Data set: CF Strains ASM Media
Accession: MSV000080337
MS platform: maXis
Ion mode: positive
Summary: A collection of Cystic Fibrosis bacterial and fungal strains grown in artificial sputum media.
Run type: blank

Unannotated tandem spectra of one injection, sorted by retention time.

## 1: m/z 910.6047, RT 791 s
124.087 (19), 162.079 (39), 242.287 (14), 246.245 (18), 247.168 (100), 247.248 (16), 248.172 (21), 283.019 (22), 286.992 (14), 577.521 (68), 578.517 (16), 579.533 (11), 740.547 (13), 910.613 (13)

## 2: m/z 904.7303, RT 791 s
124.086 (16), 242.285 (100), 243.290 (22), 247.169 (20), 283.018 (23), 341.299 (12), 356.074 (17), 607.396 (21), 608.399 (10), 627.535 (17), 628.538 (10), 663.454 (37), 762.497 (14), 839.655 (11)

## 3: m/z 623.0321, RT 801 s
224.899 (21), 267.942 (18), 313.839 (19), 320.025 (20), 333.956 (30), 395.963 (19), 455.979 (19), 476.003 (28), 477.990 (57), 495.997 (18), 496.808 (20), 540.007 (94), 558.026 (35), 623.032 (100)

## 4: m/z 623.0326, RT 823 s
245.937 (11), 353.957 (16), 373.960 (13), 393.975 (22), 394.983 (10), 413.978 (12), 415.969 (13), 455.994 (16), 475.997 (10), 476.992 (9), 477.991 (38), 540.008 (100), 558.021 (36), 623.034 (93)

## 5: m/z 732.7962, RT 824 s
115.037 (15), 247.138 (7), 451.020 (9), 479.653 (13), 482.334 (7), 557.831 (11), 588.766 (9), 606.317 (7), 632.796 (9), 644.011 (100), 645.006 (17), 645.019 (11), 648.848 (7), 656.817 (8)
